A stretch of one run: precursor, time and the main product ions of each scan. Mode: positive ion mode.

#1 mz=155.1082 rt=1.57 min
mass	Abund
87.082	24.1
93.071	39.6
95.052	62.9
95.088	94.8
96.092	49.1
99.043	37.9
99.083	15.5
105.034	31.9
108.090	44.0
109.107	52.6
111.048	78.5
111.080	31.9
117.952	19.0
125.986	51.7
137.061	58.6
139.071	41.4
155.108	100.0
155.112	68.1

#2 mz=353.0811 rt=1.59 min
mass	Abund
101.061	24.6
107.850	18.8
116.070	26.4
121.040	18.8
131.090	30.1
136.047	22.1
147.081	17.0
151.098	18.5
154.059	25.4
159.080	27.9
181.081	17.0
193.108	15.9
195.094	20.7
197.114	25.0
199.093	16.3
223.099	21.0
233.079	20.7
239.065	23.2
241.100	17.4
243.058	19.6
248.123	23.9
257.070	18.1
267.068	23.9
269.115	22.8
269.996	16.3
278.054	17.7
293.119	18.8
293.181	20.7
294.110	29.7
295.055	18.8
303.186	20.3
318.802	27.2
333.142	19.9
351.150	20.3
351.208	30.1
353.080	100.0

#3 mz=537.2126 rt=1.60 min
mass	Abund
114.147	6.5
151.019	7.4
165.976	8.1
197.148	7.2
200.940	8.6
216.110	6.5
222.107	6.8
223.103	9.1
225.110	35.6
226.110	7.1
227.129	10.2
234.118	6.0
251.050	6.8
261.130	7.9
268.063	8.1
273.039	11.5
283.075	7.5
289.060	8.6
291.091	5.6
299.146	7.0
315.075	5.7
322.136	5.5
337.108	100.0
338.111	26.2
339.114	7.1
339.155	6.7
364.095	6.5
365.141	21.3
366.135	6.8
381.119	6.1
384.160	8.6
388.046	7.6
401.052	6.0
416.123	7.0
423.249	6.5
488.206	9.6

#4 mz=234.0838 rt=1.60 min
mass	Abund
85.029	42.8
97.067	39.3
111.080	46.9
115.957	37.9
120.983	24.1
134.941	52.4
141.092	42.1
153.125	33.1
156.089	22.1
157.089	33.1
160.987	25.5
172.004	21.4
175.028	46.9
180.004	45.5
181.126	27.6
187.106	49.7
188.111	51.1
189.025	37.2
189.132	48.3
193.105	38.6
196.050	33.8
199.115	32.4
214.253	33.8
215.074	44.8
217.061	40.0
225.097	64.2
226.229	19.3
231.930	34.5
234.082	100.0

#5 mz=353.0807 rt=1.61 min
mass	Abund
78.878	50.8
120.088	49.2
132.095	36.4
133.093	59.1
149.063	34.8
153.125	37.1
157.081	45.5
162.004	42.4
176.990	46.2
181.083	44.7
185.013	40.9
193.998	38.6
197.126	46.2
202.167	54.5
207.026	39.4
209.065	43.2
216.031	50.0
231.071	40.2
239.092	41.7
241.099	45.5
251.116	36.4
253.105	43.2
254.067	48.5
269.095	54.5
271.091	45.5
276.066	31.1
280.156	37.9
290.942	39.4
295.049	34.1
322.657	41.7
335.195	34.8
343.220	40.9
347.194	34.8
348.209	56.8
351.212	69.7
353.080	100.0

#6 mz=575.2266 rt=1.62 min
mass	Abund
143.108	19.2
149.020	14.3
179.000	21.3
179.112	21.9
185.061	17.9
185.091	14.3
218.034	14.3
221.109	17.9
226.025	20.7
227.051	14.9
227.138	17.0
233.081	33.7
260.164	15.5
261.110	33.4
261.146	15.2
262.114	48.0
263.093	14.9
263.168	15.8
270.136	15.2
317.114	15.5
337.109	100.0
338.113	32.2
338.168	17.9
339.104	15.2
354.892	18.2
365.142	94.8
366.144	57.1
367.139	18.5
370.117	15.2
371.115	17.9
407.860	18.8
416.119	21.9
418.084	15.2
445.113	14.3
478.982	17.6
485.145	20.7

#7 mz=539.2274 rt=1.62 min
mass	Abund
81.107	6.5
149.077	6.7
167.073	7.0
181.094	6.5
197.126	9.1
211.029	7.9
221.053	7.6
223.093	9.2
225.110	27.1
226.049	6.2
226.114	7.1
251.072	8.9
274.107	9.2
281.105	6.4
286.167	9.5
288.101	6.1
292.089	7.3
297.162	5.9
299.157	6.2
305.113	6.5
308.379	6.5
315.122	6.4
326.175	7.1
327.172	9.4
337.108	100.0
337.174	6.5
337.232	6.2
338.111	26.6
339.104	7.3
339.148	7.1
359.113	8.6
365.131	13.2
366.139	8.2
377.167	6.1
424.096	7.9
492.100	6.7

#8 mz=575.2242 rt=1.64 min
mass	Abund
156.076	9.9
160.991	12.1
163.079	12.5
185.087	12.8
192.956	8.9
209.116	11.1
210.063	8.7
233.078	13.4
245.055	9.9
261.112	29.2
261.172	9.3
262.108	15.6
269.108	9.3
298.020	8.7
337.106	76.1
337.149	12.1
337.192	8.7
338.072	9.3
338.114	27.3
338.950	14.6
340.060	12.8
343.120	10.1
353.100	11.1
353.777	10.1
365.138	100.0
366.140	18.0
367.143	17.6
370.174	10.7
376.087	9.7
377.167	8.7
388.669	9.9
401.111	9.9
410.054	10.3
434.060	9.1
527.265	10.1
537.114	10.9

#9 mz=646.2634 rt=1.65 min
mass	Abund
149.062	100.0
150.063	13.8
205.100	5.9
207.106	5.7
211.064	7.5
229.084	7.1
247.025	7.1
254.986	8.5
259.088	6.0
283.155	8.1
291.026	7.1
291.050	6.2
315.125	36.0
316.126	25.9
317.096	9.0
317.142	8.4
326.115	12.8
332.155	15.7
333.140	7.9
335.038	6.0
337.105	30.9
338.120	6.3
339.107	6.2
357.116	6.9
365.124	6.9
380.103	7.9
418.083	8.2
430.073	6.8
432.199	8.5
439.057	7.2
449.093	6.9
515.161	9.7
520.096	6.0
567.112	7.1
605.047	6.0
632.098	9.3

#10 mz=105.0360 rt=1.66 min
mass	Abund
89.794	33.9
95.052	30.7
101.531	39.7
103.524	36.5
105.036	100.0

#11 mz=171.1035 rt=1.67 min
mass	Abund
85.066	48.8
97.104	39.4
107.090	26.0
108.092	52.7
111.078	46.5
125.098	46.5
125.986	44.9
127.010	40.9
130.045	37.0
135.078	44.1
136.050	21.3
138.062	59.0
142.055	43.3
153.105	44.9
158.042	40.2
171.106	100.0

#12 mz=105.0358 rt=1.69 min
mass	Abund
79.056	20.4
81.035	16.1
105.037	100.0

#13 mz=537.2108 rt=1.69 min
mass	Abund
110.074	4.9
188.072	6.3
195.063	4.8
207.015	8.3
221.000	8.7
223.094	11.8
225.112	17.9
225.142	5.5
231.116	5.7
233.030	4.8
243.052	5.0
243.096	4.9
257.128	6.7
265.009	5.9
267.117	4.8
291.088	5.5
292.126	5.0
335.170	7.2
337.108	100.0
337.182	7.2
338.112	15.4
342.072	7.2
353.074	4.9
353.101	5.2
354.993	6.1
365.137	10.8
366.124	6.2
371.074	9.5
376.076	8.2
378.118	7.4
385.100	5.1
399.068	5.5
404.147	6.8
408.149	7.0
409.677	6.5
435.088	5.3

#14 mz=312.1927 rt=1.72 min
mass	Abund
90.056	16.9
105.036	34.3
127.081	14.5
146.096	12.9
149.063	100.0
156.074	12.4
159.118	12.7
166.087	23.2
169.125	19.0
176.134	14.5
177.125	12.7
179.117	12.9
195.030	13.2
197.167	16.6
201.106	12.9
209.016	14.8
211.168	15.6
213.064	14.8
219.131	22.4
221.157	12.7
223.026	12.7
230.168	15.3
233.200	15.3
249.980	12.9
252.078	16.4
254.054	16.4
262.111	17.9
263.090	16.9
266.973	15.3
268.199	15.6
284.073	19.3
293.061	14.5
295.154	14.2
303.196	15.3
304.093	16.4
312.191	46.4

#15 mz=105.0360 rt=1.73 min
mass	Abund
103.528	17.5
105.035	100.0

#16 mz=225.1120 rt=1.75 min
mass	Abund
95.089	7.7
99.055	11.3
100.116	11.1
105.036	7.9
109.071	8.5
109.105	8.5
114.075	8.2
114.090	9.2
122.078	13.9
141.090	8.2
147.124	12.0
149.060	8.9
150.063	9.7
151.093	7.9
153.096	9.7
159.073	11.3
166.087	9.3
167.063	12.1
167.111	7.7
175.110	12.3
183.031	12.1
184.116	10.8
187.073	8.2
189.096	8.5
189.132	10.3
198.115	8.2
206.044	8.0
207.052	10.3
207.102	9.7
208.151	11.6
209.051	9.5
209.095	9.5
214.070	12.0
214.093	8.0
216.081	7.9
225.111	100.0

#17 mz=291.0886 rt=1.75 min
mass	Abund
105.049	43.6
107.069	36.0
107.090	32.0
110.089	28.5
114.092	29.7
121.031	28.5
123.045	64.0
124.049	31.4
125.064	29.7
130.059	27.3
131.095	33.1
135.117	37.8
139.040	100.0
141.099	36.6
149.059	45.9
160.108	25.6
161.055	36.6
165.053	34.9
170.062	26.2
176.059	64.0
181.086	37.2
183.106	44.8
184.111	27.9
191.053	26.2
207.070	30.2
225.026	33.7
226.175	39.5
227.097	30.8
240.052	33.1
240.102	40.7
244.138	25.6
263.078	32.6
268.095	40.7
270.114	26.7
273.131	34.9
273.177	27.9

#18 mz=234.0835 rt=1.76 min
mass	Abund
82.069	26.1
95.065	22.2
107.091	25.1
108.934	20.7
125.095	28.6
131.076	13.3
139.055	25.6
147.083	23.6
151.083	26.6
156.111	35.5
157.091	21.2
169.125	19.7
178.029	34.5
179.080	25.6
189.052	22.7
196.889	32.0
198.126	12.3
200.101	21.7
202.083	22.7
205.100	20.2
210.972	3.0
212.073	8.4
212.986	24.6
213.082	21.2
216.070	29.1
217.105	6.9
218.079	24.1
234.083	100.0

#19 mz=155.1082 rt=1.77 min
mass	Abund
97.053	40.5
97.990	45.8
99.043	38.1
105.035	37.5
109.065	36.3
109.100	76.8
110.079	42.3
112.052	45.2
115.053	29.2
119.953	26.8
122.028	29.2
123.040	20.8
125.921	11.3
127.126	25.6
136.930	41.1
137.063	36.9
137.090	19.0
140.036	31.0
145.065	38.1
155.110	100.0

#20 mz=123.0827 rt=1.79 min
mass	Abund
88.027	24.0
93.074	34.0
95.083	38.7
96.080	30.0
100.035	58.0
101.027	12.0
105.072	52.7
110.045	34.7
111.042	100.0
123.084	54.0

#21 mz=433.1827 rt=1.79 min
mass	Abund
74.895	14.2
100.080	10.0
113.098	11.7
116.068	11.2
118.088	36.7
118.110	11.9
119.103	15.4
141.071	10.2
181.049	15.6
183.101	13.7
184.078	15.4
203.022	13.1
211.027	13.3
211.134	13.3
215.159	13.3
223.096	30.6
223.956	12.1
224.111	11.2
226.112	14.6
227.094	13.7
233.081	100.0
234.085	24.2
235.034	13.7
235.080	11.5
253.038	12.7
254.026	12.3
255.053	11.5
261.118	12.1
262.114	11.9
301.130	10.2
315.139	15.8
343.938	11.0
363.224	10.6
394.215	10.8
410.248	10.4
431.257	11.5

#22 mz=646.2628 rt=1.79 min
mass	Abund
149.061	100.0
150.062	33.2
167.109	7.7
199.031	9.5
238.091	6.9
239.787	12.1
253.114	8.3
279.129	7.4
289.090	7.5
294.076	10.5
299.016	7.2
306.988	6.7
310.884	9.5
313.048	7.9
315.124	67.1
316.126	9.8
317.150	12.6
332.148	17.2
334.210	7.0
335.148	8.7
337.050	9.3
337.106	47.0
353.078	7.9
357.988	7.0
359.091	10.2
367.140	9.2
388.140	8.5
398.048	8.0
427.008	7.4
439.253	8.5
445.105	7.4
513.138	8.2
518.094	8.0
531.729	8.2
555.687	7.5
559.075	7.7

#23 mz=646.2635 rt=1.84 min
mass	Abund
129.106	6.8
142.871	6.2
149.062	100.0
150.063	11.4
150.081	6.9
217.032	7.5
243.055	6.6
250.025	5.5
266.983	6.0
280.769	6.0
283.142	6.7
284.097	5.3
299.109	5.8
303.200	5.6
307.079	8.1
311.143	5.3
314.825	6.6
315.125	46.5
315.166	10.9
316.128	17.7
324.123	6.9
330.112	5.7
331.255	5.5
332.156	9.1
333.200	5.3
335.192	5.5
337.104	31.4
337.142	6.1
344.164	6.0
366.135	6.1
388.039	5.7
392.020	6.2
405.980	6.8
448.050	7.2
495.223	5.9
543.677	8.0

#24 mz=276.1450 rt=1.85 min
mass	Abund
86.998	31.0
99.045	35.3
101.059	29.4
109.106	25.7
111.046	30.5
116.036	86.6
118.086	38.0
132.070	37.4
144.030	34.2
146.063	62.0
156.073	26.7
162.040	100.0
163.047	31.5
167.114	38.5
175.115	30.5
188.099	27.3
197.114	29.4
201.049	30.5
203.089	48.7
204.102	29.4
206.106	29.4
207.049	34.8
223.046	30.0
225.070	29.4
230.134	29.4
233.146	28.9
237.025	33.7
240.073	29.4
240.132	26.2
240.178	36.9
256.070	30.5
257.239	30.0
261.111	27.3
267.048	27.8
274.242	33.2
276.149	82.9

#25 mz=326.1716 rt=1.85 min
mass	Abund
110.072	15.0
114.094	19.2
118.089	11.3
121.042	14.4
145.012	8.9
149.100	11.3
156.078	10.1
158.086	8.9
172.800	11.9
181.024	10.7
185.167	8.5
187.106	10.3
190.084	12.5
191.072	9.1
191.140	10.1
209.090	17.2
213.111	10.3
218.157	13.4
223.058	9.5
225.126	10.9
243.027	10.9
247.144	8.9
252.144	10.3
253.155	9.3
256.904	10.1
261.059	10.5
267.968	9.3
279.963	11.9
280.090	13.0
280.170	48.8
280.209	11.3
281.062	11.5
281.176	11.3
281.205	10.1
293.190	10.9
326.172	100.0

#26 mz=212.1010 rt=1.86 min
mass	Abund
85.067	3.9
95.050	4.6
99.043	5.4
105.035	34.5
106.040	4.8
107.050	4.6
107.085	3.9
110.107	3.5
111.073	3.6
113.061	5.5
123.045	4.6
123.861	5.9
127.115	5.0
137.079	4.9
140.055	4.1
149.061	100.0
149.079	13.7
150.065	23.3
151.117	4.4
155.069	4.6
159.115	3.9
161.032	7.2
163.079	6.3
164.050	5.2
165.111	4.0
166.021	5.0
167.074	7.5
168.087	4.6
169.057	5.6
169.088	4.4
169.125	4.1
175.117	4.2
193.124	3.8
194.126	5.0
196.122	3.7
212.104	5.1

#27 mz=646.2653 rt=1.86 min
mass	Abund
86.994	6.0
89.982	6.0
149.062	100.0
149.086	9.3
150.065	21.9
181.016	5.8
193.105	7.5
205.108	6.3
217.040	6.6
222.993	5.7
237.163	7.9
267.123	7.5
272.126	5.7
297.094	9.3
301.068	6.0
305.113	9.6
307.120	6.8
315.121	35.3
316.125	14.2
317.121	11.7
332.152	23.2
333.159	5.5
337.111	18.7
341.230	6.3
365.131	7.0
388.148	7.5
442.713	7.1
465.059	5.9
478.725	8.6
481.007	5.5
484.194	5.7
511.145	8.2
512.719	7.4
519.194	7.0
532.132	5.7
539.088	7.9

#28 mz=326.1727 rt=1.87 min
mass	Abund
97.029	15.8
102.069	18.5
113.060	22.7
117.094	22.4
118.090	17.0
124.087	17.9
127.086	15.8
130.090	20.9
139.073	17.6
155.106	15.8
156.078	18.2
169.050	15.8
177.109	15.8
197.123	17.0
214.095	13.9
220.067	21.5
222.029	16.4
223.112	14.6
224.140	16.7
245.092	16.1
247.160	16.7
251.132	17.6
251.248	16.1
253.161	15.8
253.997	14.8
262.160	15.8
263.245	16.4
264.863	14.6
265.161	15.1
280.167	47.9
281.166	47.9
307.033	15.5
307.158	16.4
309.206	18.2
317.663	15.8
326.173	100.0

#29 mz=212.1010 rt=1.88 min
mass	Abund
76.043	4.9
85.064	5.9
88.032	3.7
95.064	4.0
99.044	5.4
105.035	23.8
106.040	11.5
113.098	5.4
125.059	5.2
129.058	5.8
133.102	4.4
135.043	6.3
146.864	3.7
147.064	4.5
147.083	4.7
147.122	4.5
148.979	4.1
149.062	100.0
150.064	4.7
155.074	5.6
156.143	4.9
157.121	5.8
163.081	7.1
164.065	5.0
167.071	7.0
169.122	5.2
171.106	5.0
172.077	5.9
175.794	5.4
194.081	4.2
194.991	3.9
195.035	3.7
195.066	6.8
195.099	11.7
200.075	6.6
205.077	5.2

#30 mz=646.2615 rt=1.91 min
mass	Abund
117.971	6.9
136.820	6.0
149.063	100.0
150.065	10.7
198.087	5.0
200.101	6.1
222.110	5.7
227.099	4.9
244.119	7.3
249.132	7.6
267.090	4.8
281.065	4.7
283.142	6.4
315.123	40.2
316.129	8.2
329.138	4.7
330.209	7.3
331.128	6.9
332.153	8.1
333.157	7.2
335.410	4.9
337.105	36.7
337.178	5.3
338.180	7.8
369.096	7.7
397.148	5.9
400.113	9.2
404.179	6.0
407.198	5.6
409.095	6.0
456.049	4.9
463.098	4.9
475.183	4.9
599.330	7.5
622.723	6.0
643.262	5.7

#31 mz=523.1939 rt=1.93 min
mass	Abund
95.089	8.8
187.100	9.4
190.825	8.5
190.929	8.9
213.120	10.5
218.143	11.3
228.128	9.1
239.126	7.6
243.061	9.9
247.088	8.5
270.153	7.0
282.353	9.2
291.086	16.8
292.041	6.6
295.004	9.1
301.161	8.0
302.674	8.5
323.114	7.5
337.107	100.0
338.110	19.4
339.107	12.1
339.166	8.5
340.141	7.8
341.796	12.4
348.169	7.9
365.067	7.2
365.133	8.0
376.184	7.6
425.128	8.3
442.232	7.6
466.080	7.2
485.164	7.6
485.356	12.3
496.174	7.0
503.717	7.6
508.000	7.3

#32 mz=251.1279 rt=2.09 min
mass	Abund
83.047	10.7
95.087	8.5
99.041	8.5
101.065	8.1
106.039	5.5
113.843	7.2
117.094	10.7
120.079	6.2
127.115	7.3
138.063	7.9
143.070	8.1
147.086	6.8
153.103	7.9
153.130	7.9
156.086	6.8
157.098	7.8
159.074	8.3
163.074	8.1
164.190	6.4
166.059	9.2
167.099	6.8
173.093	8.6
179.048	8.3
181.049	6.8
189.143	7.8
192.082	11.0
193.083	8.5
199.115	6.8
206.126	5.5
215.132	9.2
217.088	6.2
233.111	6.8
234.985	7.5
235.055	6.8
239.068	8.1
251.126	100.0

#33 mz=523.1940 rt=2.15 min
mass	Abund
105.032	4.5
110.028	5.2
110.079	5.2
170.062	3.9
173.041	4.4
174.072	4.5
189.083	4.2
209.082	26.5
211.137	4.7
243.130	4.5
245.126	4.9
251.124	6.5
259.074	4.8
275.106	4.5
279.073	4.0
281.147	4.2
307.068	4.2
330.192	4.2
335.148	4.2
337.021	4.0
337.108	100.0
337.146	5.3
338.109	25.1
339.140	4.0
341.098	4.0
365.135	13.4
369.242	4.0
381.877	4.4
405.195	4.1
430.144	4.4
437.085	4.2
474.201	5.9
489.186	4.5
509.143	4.2
514.468	4.9
521.240	4.0

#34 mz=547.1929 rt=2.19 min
mass	Abund
155.075	7.4
163.082	8.2
169.097	7.3
185.084	5.9
187.107	6.3
212.036	6.0
219.069	8.6
232.063	8.8
233.083	28.1
234.082	6.4
251.128	6.5
261.112	7.2
267.136	8.3
273.168	6.3
284.824	6.8
286.178	6.3
307.154	6.6
308.149	6.2
311.073	6.5
311.122	6.5
315.118	6.1
318.199	6.8
326.870	7.4
337.107	100.0
338.109	17.8
343.151	8.8
344.160	6.5
361.170	6.6
365.137	13.8
380.468	7.7
416.262	6.1
431.229	6.9
448.195	6.5
464.147	6.4
500.190	7.6
503.160	6.2

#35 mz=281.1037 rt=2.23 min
mass	Abund
94.942	40.8
97.032	43.0
101.099	47.9
105.034	39.4
123.122	40.8
124.993	46.5
125.059	40.1
125.108	43.7
127.041	96.5
145.050	44.4
153.055	40.8
165.167	39.4
167.071	48.6
172.038	43.7
175.089	45.1
175.110	43.0
183.068	47.2
185.084	100.0
186.088	45.8
189.102	43.0
201.012	46.5
204.079	40.8
206.058	46.5
208.140	49.3
210.112	40.1
211.082	57.0
213.053	44.4
215.033	47.2
223.103	52.1
236.090	41.6
259.068	83.1
263.089	41.6
265.142	64.8
268.073	59.1
277.078	93.0
279.119	52.1

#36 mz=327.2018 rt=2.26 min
mass	Abund
86.101	16.2
88.017	26.6
89.061	35.0
105.077	20.4
107.086	16.2
113.073	16.2
118.088	35.0
120.090	16.8
121.048	19.5
133.089	43.4
139.063	20.1
140.079	17.7
148.112	20.1
167.102	18.3
169.128	16.2
170.096	16.8
181.044	18.3
181.086	16.8
183.136	27.5
194.073	19.8
200.011	16.5
207.141	17.7
213.041	22.8
217.090	20.4
229.144	22.8
265.165	21.6
274.118	16.8
278.081	22.5
281.169	18.6
289.175	21.3
301.241	20.1
303.124	18.6
309.102	17.1
317.101	20.1
325.165	35.9
327.200	100.0

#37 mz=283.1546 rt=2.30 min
mass	Abund
95.052	12.3
99.045	12.3
109.035	14.9
109.063	14.0
111.048	12.3
125.101	12.3
133.087	13.0
139.114	22.3
143.086	15.1
147.117	25.3
151.115	16.6
152.080	14.3
163.109	13.2
174.096	13.6
177.097	14.0
182.123	12.8
183.101	14.5
189.096	12.8
195.102	14.9
207.101	26.8
209.117	20.4
211.105	13.6
227.094	12.8
229.201	12.3
237.181	15.5
239.148	25.8
249.148	30.4
251.132	13.0
262.002	13.6
265.149	24.3
265.262	13.8
266.107	12.5
266.151	14.3
267.064	12.3
281.199	13.6
283.153	100.0

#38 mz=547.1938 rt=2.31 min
mass	Abund
115.965	4.9
123.082	5.2
129.104	5.3
150.066	6.2
158.114	5.7
163.076	17.5
166.065	4.8
167.107	11.1
187.065	5.2
204.074	5.6
207.103	4.8
233.079	16.4
243.136	6.2
249.155	6.1
250.122	5.5
258.241	6.5
267.107	5.7
271.049	4.8
279.119	4.9
287.143	5.1
295.103	5.2
300.847	5.6
301.071	5.7
301.234	5.4
303.120	6.4
315.810	5.7
321.141	5.0
337.107	100.0
337.729	5.5
338.112	23.7
339.111	6.1
339.661	6.5
351.664	5.5
360.165	5.6
365.139	12.2
452.170	6.5

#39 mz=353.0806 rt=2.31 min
mass	Abund
89.063	46.6
117.073	56.3
129.059	60.2
139.055	46.6
153.096	58.3
159.100	48.5
161.024	48.5
167.071	49.5
176.032	71.8
182.128	66.0
183.109	51.5
185.099	67.0
188.111	50.5
204.113	52.4
209.073	54.3
210.112	68.0
211.058	57.3
221.089	47.6
221.112	53.4
222.126	63.1
223.076	70.8
232.099	59.2
239.055	50.5
241.079	71.8
261.066	55.3
263.090	59.2
274.084	49.5
279.076	66.0
279.156	54.3
291.122	48.5
295.134	47.6
324.123	70.8
333.193	47.6
334.315	48.5
351.185	65.0
353.080	100.0

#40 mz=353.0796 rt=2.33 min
mass	Abund
87.044	26.9
134.056	30.1
148.054	31.0
149.093	24.5
173.158	25.5
179.109	24.5
183.101	27.3
190.133	25.0
193.055	29.2
195.952	25.5
197.070	31.5
198.126	24.1
201.117	24.1
227.115	44.9
235.128	31.5
236.142	24.1
238.088	30.1
247.088	25.0
249.104	31.5
251.107	27.3
256.121	22.7
260.197	23.6
272.094	29.2
278.107	37.0
292.160	24.5
302.221	25.9
309.147	36.6
310.684	28.7
317.157	35.2
318.174	23.6
334.148	24.5
335.159	23.1
336.135	26.9
351.156	27.8
351.186	26.9
353.081	100.0

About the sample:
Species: Homo sapiens
Acquired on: maXis
Preparation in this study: Swab samples, reversed-phase C18 column, positive ion mode LC-MS on a maXis qTOF instrument.
Material: swab, ear
Method: C18 column, positive mode, maXis
Project: Surferbiome Morocco
Tags: surferbiome, americangut
